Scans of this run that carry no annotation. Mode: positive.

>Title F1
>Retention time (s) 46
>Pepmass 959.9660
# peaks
959.958, int 999
958.001, int 159
956.652, int 52
950.784, int 45
886.318, int 64
825.924, int 88
785.554, int 113
677.983, int 73
596.048, int 106
421.229, int 61
371.850, int 64
289.768, int 48
END

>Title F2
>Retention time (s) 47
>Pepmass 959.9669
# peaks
959.968, int 999
957.956, int 140
852.841, int 63
815.709, int 49
724.740, int 175
639.775, int 53
557.010, int 39
541.743, int 130
307.013, int 182
267.072, int 256
264.148, int 224
250.905, int 144
END

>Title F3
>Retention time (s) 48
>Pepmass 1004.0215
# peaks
954.899, int 29
947.786, int 35
944.985, int 174
943.994, int 999
943.925, int 133
943.867, int 46
928.822, int 25
886.756, int 31
821.200, int 50
605.911, int 48
601.900, int 44
446.877, int 69
354.754, int 104
283.087, int 69
END

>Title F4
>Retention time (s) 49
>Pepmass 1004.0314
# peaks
944.993, int 232
944.617, int 51
944.120, int 41
943.988, int 999
943.872, int 88
938.668, int 67
881.958, int 69
858.599, int 67
764.013, int 110
735.550, int 122
621.923, int 69
511.171, int 83
END

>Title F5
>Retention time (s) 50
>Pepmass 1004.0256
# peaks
951.094, int 32
945.571, int 36
945.004, int 312
943.996, int 999
901.994, int 55
892.694, int 61
791.036, int 53
733.925, int 41
652.775, int 63
473.960, int 105
386.857, int 75
367.879, int 99
310.080, int 103
END

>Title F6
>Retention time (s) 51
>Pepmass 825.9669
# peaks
825.958, int 999
822.996, int 82
790.978, int 51
733.949, int 105
733.108, int 41
706.171, int 71
677.969, int 60
622.025, int 41
602.977, int 69
581.957, int 49
581.919, int 39
562.871, int 28
529.968, int 41
499.024, int 67
471.887, int 41
393.973, int 103
369.082, int 62
357.912, int 97
320.917, int 84
315.912, int 120
301.945, int 79
277.914, int 92
271.938, int 71
269.284, int 28
266.887, int 69
265.896, int 86
263.900, int 66
252.935, int 122
248.894, int 79
245.886, int 184
155.157, int 58
END

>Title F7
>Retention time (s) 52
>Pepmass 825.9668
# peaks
825.958, int 999
694.938, int 137
693.942, int 85
657.959, int 27
644.007, int 50
622.030, int 76
602.012, int 85
595.101, int 44
583.922, int 165
582.084, int 44
581.946, int 73
559.925, int 89
540.996, int 64
519.921, int 50
359.905, int 98
358.896, int 64
357.877, int 55
350.885, int 57
343.926, int 20
338.885, int 112
264.897, int 60
262.891, int 46
234.961, int 75
200.938, int 44
END

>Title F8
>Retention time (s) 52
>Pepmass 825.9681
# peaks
825.959, int 999
732.900, int 69
693.983, int 70
693.943, int 114
677.971, int 85
673.964, int 103
668.552, int 61
639.090, int 87
622.057, int 101
581.934, int 70
569.967, int 72
560.208, int 56
559.919, int 87
545.971, int 67
532.919, int 67
487.939, int 72
478.967, int 92
474.925, int 60
471.910, int 76
449.913, int 61
355.913, int 43
339.871, int 90
337.913, int 79
299.955, int 96
299.927, int 50
266.897, int 101
265.903, int 38
263.907, int 94
257.960, int 63
251.145, int 83
249.067, int 119
247.934, int 63
246.919, int 54
245.893, int 141
245.873, int 119
229.916, int 114
END

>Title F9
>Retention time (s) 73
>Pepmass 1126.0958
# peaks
943.953, int 20
924.081, int 21
923.014, int 56
922.000, int 208
780.746, int 23
677.980, int 29
657.958, int 29
603.009, int 32
577.984, int 27
222.918, int 27
210.085, int 21
209.102, int 26
207.102, int 35
206.098, int 140
205.097, int 999
203.049, int 36
189.072, int 49
188.068, int 283
END

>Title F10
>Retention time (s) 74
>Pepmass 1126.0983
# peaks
925.039, int 26
923.012, int 115
922.009, int 207
790.984, int 26
597.178, int 43
565.956, int 28
536.681, int 21
453.948, int 44
433.957, int 33
249.018, int 22
206.101, int 151
206.042, int 38
205.098, int 999
189.079, int 32
188.070, int 379
118.065, int 33
END

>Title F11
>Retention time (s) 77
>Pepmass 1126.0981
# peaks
962.967, int 22
943.987, int 29
922.990, int 42
922.011, int 199
921.842, int 24
907.207, int 40
678.977, int 26
655.922, int 21
650.752, int 22
554.983, int 28
324.913, int 26
321.926, int 28
319.936, int 38
206.095, int 146
205.098, int 999
189.078, int 21
188.068, int 447
146.060, int 24
END

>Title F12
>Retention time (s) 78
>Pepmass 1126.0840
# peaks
924.004, int 29
923.009, int 50
922.013, int 341
789.985, int 65
716.128, int 21
702.780, int 36
624.015, int 25
622.023, int 25
565.966, int 27
358.114, int 30
207.095, int 47
206.099, int 116
205.094, int 999
204.103, int 28
191.078, int 46
190.077, int 39
190.059, int 39
188.070, int 607
170.045, int 28
147.067, int 29
146.058, int 70
91.056, int 29
END

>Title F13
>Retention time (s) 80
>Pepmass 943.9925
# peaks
943.992, int 999
941.262, int 32
941.150, int 65
934.195, int 27
928.119, int 32
922.023, int 37
902.063, int 36
902.006, int 44
885.298, int 38
789.990, int 53
765.141, int 65
721.205, int 25
657.985, int 52
602.033, int 27
565.952, int 38
545.924, int 23
481.004, int 38
434.054, int 74
424.477, int 24
404.474, int 126
344.143, int 34
321.923, int 49
177.988, int 52
END

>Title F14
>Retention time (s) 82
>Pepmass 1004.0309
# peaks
954.408, int 32
945.999, int 57
944.998, int 192
943.995, int 999
943.900, int 120
926.310, int 44
921.983, int 51
839.896, int 69
717.921, int 37
703.069, int 34
674.705, int 66
555.789, int 22
554.601, int 20
545.874, int 39
513.957, int 110
509.907, int 49
478.891, int 93
83.019, int 69
END

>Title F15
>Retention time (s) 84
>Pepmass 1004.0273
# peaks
986.970, int 37
944.994, int 216
944.901, int 36
943.991, int 999
943.891, int 99
927.218, int 22
919.319, int 31
677.989, int 30
642.865, int 24
600.890, int 71
574.016, int 37
517.104, int 43
474.079, int 40
422.978, int 45
279.067, int 55
END

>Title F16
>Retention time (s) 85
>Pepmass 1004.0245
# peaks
946.991, int 35
945.996, int 83
945.021, int 133
944.982, int 123
943.991, int 999
943.909, int 85
943.844, int 56
943.810, int 72
932.703, int 32
802.953, int 21
773.033, int 53
748.144, int 56
559.178, int 98
542.317, int 51
489.917, int 81
283.098, int 47
83.022, int 108
END

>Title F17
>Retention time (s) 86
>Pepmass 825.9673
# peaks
825.963, int 999
769.104, int 122
703.038, int 61
695.769, int 54
693.974, int 88
623.030, int 98
622.972, int 54
622.012, int 279
621.961, int 64
589.178, int 59
583.933, int 34
581.935, int 71
557.988, int 76
540.981, int 66
539.971, int 73
492.893, int 59
471.924, int 46
469.889, int 37
467.916, int 132
451.908, int 127
356.851, int 64
355.904, int 186
337.893, int 64
312.011, int 147
301.207, int 56
295.906, int 122
245.943, int 149
206.102, int 132
205.097, int 271
188.065, int 149
END

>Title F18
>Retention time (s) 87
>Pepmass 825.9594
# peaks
825.962, int 999
822.916, int 76
791.165, int 56
747.033, int 133
744.659, int 59
732.976, int 124
728.059, int 62
695.939, int 65
694.939, int 130
693.957, int 147
622.015, int 189
585.127, int 40
581.933, int 178
555.978, int 152
550.912, int 102
509.314, int 82
499.797, int 99
479.911, int 42
471.909, int 138
449.879, int 85
449.832, int 73
363.965, int 155
355.914, int 110
337.897, int 158
298.931, int 102
289.947, int 82
274.928, int 130
265.899, int 166
249.005, int 96
245.903, int 79
243.897, int 116
234.912, int 119
231.942, int 158
191.954, int 302
191.907, int 56
END

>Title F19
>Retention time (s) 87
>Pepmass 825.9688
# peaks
825.959, int 999
822.039, int 54
792.839, int 52
712.938, int 77
695.948, int 54
693.907, int 79
693.873, int 79
676.001, int 116
672.619, int 122
643.952, int 91
624.030, int 48
623.060, int 50
622.024, int 64
533.139, int 139
499.992, int 103
471.911, int 128
469.923, int 85
454.926, int 89
449.860, int 130
429.902, int 46
389.043, int 54
371.963, int 77
355.904, int 46
350.794, int 70
337.920, int 66
337.874, int 41
331.958, int 126
320.915, int 105
291.945, int 79
283.105, int 108
263.897, int 130
263.877, int 72
261.899, int 81
252.930, int 159
244.885, int 81
241.943, int 68
END

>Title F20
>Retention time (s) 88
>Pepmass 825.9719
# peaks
825.965, int 999
822.014, int 101
713.950, int 41
693.948, int 99
622.008, int 20
583.919, int 71
582.993, int 99
582.922, int 69
581.939, int 89
559.795, int 60
491.136, int 46
487.925, int 121
469.906, int 59
375.924, int 59
365.281, int 71
359.911, int 66
357.916, int 186
341.943, int 62
337.175, int 57
337.118, int 80
333.903, int 43
307.908, int 35
299.933, int 73
298.936, int 53
276.929, int 57
265.909, int 124
264.880, int 51
263.903, int 133
248.924, int 124
245.888, int 142
228.877, int 59
END

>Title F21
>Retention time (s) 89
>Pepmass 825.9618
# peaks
825.969, int 999
821.997, int 77
714.942, int 89
693.941, int 263
645.034, int 134
622.011, int 236
581.951, int 93
581.873, int 34
471.910, int 54
470.879, int 73
469.911, int 77
403.956, int 95
370.939, int 89
357.907, int 73
320.929, int 100
268.875, int 107
265.896, int 89
263.904, int 111
248.991, int 118
245.896, int 114
182.968, int 109
END

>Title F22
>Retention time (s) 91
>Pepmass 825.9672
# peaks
825.965, int 999
822.029, int 137
695.963, int 86
695.928, int 133
694.954, int 100
690.635, int 51
685.861, int 86
675.956, int 88
666.010, int 68
657.962, int 119
641.357, int 95
582.953, int 56
581.944, int 88
579.926, int 75
541.913, int 98
523.947, int 28
487.958, int 95
470.917, int 107
469.918, int 95
466.139, int 79
412.937, int 79
391.929, int 98
340.902, int 42
337.890, int 135
323.196, int 65
319.174, int 86
304.986, int 56
274.934, int 95
263.906, int 242
247.887, int 119
245.885, int 105
228.908, int 72
205.095, int 114
END

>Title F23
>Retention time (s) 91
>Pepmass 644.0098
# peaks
644.019, int 999
581.319, int 36
571.698, int 95
479.070, int 127
451.150, int 136
383.100, int 86
339.224, int 101
END

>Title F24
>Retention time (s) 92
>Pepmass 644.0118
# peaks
603.456, int 539
572.352, int 799
294.838, int 599
260.953, int 240
214.912, int 999
END

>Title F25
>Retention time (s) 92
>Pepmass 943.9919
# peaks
943.993, int 999
940.962, int 45
927.890, int 22
923.961, int 22
901.977, int 25
865.396, int 24
790.013, int 32
751.375, int 27
686.040, int 20
677.997, int 54
565.979, int 50
544.969, int 31
515.867, int 23
489.881, int 33
371.041, int 15
261.091, int 43
150.957, int 32
END

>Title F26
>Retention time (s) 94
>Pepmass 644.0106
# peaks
644.007, int 999
475.944, int 107
441.284, int 112
276.984, int 109
END

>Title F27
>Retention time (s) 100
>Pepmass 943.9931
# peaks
943.992, int 999
936.952, int 27
903.026, int 30
847.947, int 36
789.985, int 40
677.992, int 61
665.561, int 20
581.053, int 51
545.965, int 25
509.903, int 36
451.910, int 25
431.937, int 50
426.476, int 44
314.949, int 65
290.882, int 47
264.126, int 53
257.955, int 35
228.957, int 66
END

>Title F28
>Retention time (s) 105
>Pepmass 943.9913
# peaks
943.992, int 999
902.000, int 94
895.889, int 30
890.118, int 22
827.862, int 48
789.993, int 46
682.180, int 29
677.992, int 50
677.952, int 32
663.710, int 23
649.066, int 43
646.947, int 28
642.795, int 13
572.921, int 39
451.989, int 37
385.102, int 61
370.023, int 54
318.878, int 56
283.065, int 58
END

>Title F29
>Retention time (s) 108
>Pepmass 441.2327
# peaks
438.996, int 183
384.030, int 465
364.093, int 442
339.216, int 221
326.157, int 290
315.035, int 282
309.164, int 275
287.903, int 397
279.062, int 496
244.118, int 602
230.106, int 999
228.094, int 305
213.093, int 419
197.133, int 130
170.140, int 717
169.133, int 831
116.066, int 442
115.075, int 435
112.055, int 465
END

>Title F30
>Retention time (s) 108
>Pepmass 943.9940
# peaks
943.987, int 999
925.749, int 19
922.998, int 22
793.405, int 36
791.006, int 38
772.892, int 50
677.984, int 107
621.966, int 37
482.977, int 39
480.479, int 65
475.240, int 31
238.949, int 43
238.070, int 55
END

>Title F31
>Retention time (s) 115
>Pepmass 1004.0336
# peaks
946.017, int 71
944.980, int 217
943.994, int 999
941.008, int 55
923.008, int 37
902.691, int 22
809.782, int 52
770.031, int 51
704.302, int 26
666.050, int 49
638.744, int 51
588.930, int 42
537.823, int 39
370.064, int 51
276.087, int 66
END

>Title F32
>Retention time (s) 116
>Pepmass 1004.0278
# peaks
947.646, int 37
946.004, int 83
945.073, int 50
944.993, int 141
944.942, int 149
943.981, int 999
922.019, int 118
881.978, int 64
751.197, int 52
702.972, int 29
687.338, int 66
657.031, int 85
649.084, int 33
557.911, int 56
495.115, int 50
484.220, int 50
400.046, int 50
355.048, int 89
END

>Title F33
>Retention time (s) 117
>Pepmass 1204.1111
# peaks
1124.887, int 43
1121.434, int 47
998.830, int 37
958.869, int 42
946.003, int 42
945.020, int 172
944.981, int 106
944.914, int 57
944.089, int 46
943.991, int 999
921.886, int 86
904.745, int 49
848.966, int 46
741.779, int 32
725.945, int 50
600.965, int 40
543.221, int 82
520.521, int 92
422.106, int 75
407.071, int 76
285.110, int 72
284.118, int 53
283.106, int 867
283.027, int 43
220.110, int 75
163.046, int 99
END

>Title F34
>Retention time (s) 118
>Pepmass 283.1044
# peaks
283.109, int 999
268.146, int 135
225.227, int 136
213.182, int 142
136.111, int 136
129.091, int 136
105.072, int 63
END

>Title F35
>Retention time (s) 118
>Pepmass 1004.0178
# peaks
945.937, int 169
945.009, int 219
944.780, int 101
943.989, int 999
906.322, int 147
872.649, int 198
805.440, int 97
789.992, int 230
775.045, int 158
741.110, int 119
707.887, int 83
523.924, int 194
519.076, int 194
511.087, int 90
507.970, int 187
339.068, int 255
317.071, int 140
283.103, int 151
283.068, int 101
END

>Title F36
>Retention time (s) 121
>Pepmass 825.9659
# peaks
825.963, int 999
823.366, int 92
823.061, int 98
777.029, int 126
767.051, int 118
693.964, int 141
675.969, int 109
633.163, int 75
603.902, int 118
583.938, int 95
581.871, int 123
579.943, int 69
571.027, int 89
562.060, int 72
561.938, int 296
503.885, int 129
469.924, int 98
449.919, int 95
433.833, int 100
417.187, int 158
378.895, int 100
362.896, int 112
361.938, int 100
346.806, int 103
327.158, int 144
321.935, int 75
315.869, int 100
303.960, int 141
299.068, int 146
268.086, int 132
266.872, int 106
263.897, int 227
245.890, int 89
243.885, int 92
197.968, int 141
190.973, int 126
END

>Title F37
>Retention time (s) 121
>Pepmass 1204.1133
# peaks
1100.157, int 36
1050.151, int 42
1039.971, int 31
946.018, int 60
945.061, int 42
944.999, int 130
944.902, int 57
944.613, int 25
943.993, int 845
928.273, int 21
909.197, int 22
739.022, int 32
736.791, int 45
683.131, int 26
680.160, int 23
668.117, int 40
543.201, int 24
399.038, int 45
297.106, int 36
284.106, int 252
283.105, int 999
257.099, int 76
END

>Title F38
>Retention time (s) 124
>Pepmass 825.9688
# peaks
825.967, int 999
822.066, int 110
813.218, int 37
729.762, int 90
721.144, int 57
711.929, int 75
695.948, int 70
693.962, int 274
690.918, int 159
677.965, int 102
655.993, int 107
653.890, int 65
651.292, int 77
582.919, int 60
563.949, int 115
420.886, int 107
417.898, int 52
388.898, int 140
351.021, int 60
337.898, int 82
308.889, int 102
269.109, int 95
266.896, int 127
264.872, int 72
259.925, int 137
254.928, int 135
247.885, int 85
245.894, int 125
END

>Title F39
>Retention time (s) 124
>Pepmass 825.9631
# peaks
825.971, int 999
823.017, int 151
822.584, int 129
821.976, int 101
769.965, int 53
726.037, int 48
722.348, int 85
693.939, int 90
677.967, int 92
637.117, int 92
583.917, int 70
581.934, int 81
579.932, int 83
563.943, int 53
561.971, int 59
552.751, int 72
543.957, int 57
543.907, int 90
543.234, int 70
542.278, int 83
542.081, int 114
534.128, int 70
532.131, int 101
471.904, int 88
469.920, int 149
450.074, int 81
449.939, int 105
449.905, int 94
270.941, int 96
247.883, int 138
245.894, int 202
240.137, int 107
229.918, int 164
206.964, int 68
204.895, int 68
185.774, int 39
END

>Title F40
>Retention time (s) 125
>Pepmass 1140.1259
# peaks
1092.047, int 117
946.037, int 55
945.025, int 179
944.984, int 202
944.908, int 25
944.181, int 69
943.985, int 999
943.812, int 76
943.691, int 48
842.200, int 62
769.951, int 60
713.656, int 64
672.690, int 106
540.932, int 34
530.090, int 73
261.042, int 62
153.074, int 103
END

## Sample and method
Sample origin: Staphylococcus aureus
Acquired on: maXis
Material: bacterial isolate extract
Clinical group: atopic dermatitis
Extract: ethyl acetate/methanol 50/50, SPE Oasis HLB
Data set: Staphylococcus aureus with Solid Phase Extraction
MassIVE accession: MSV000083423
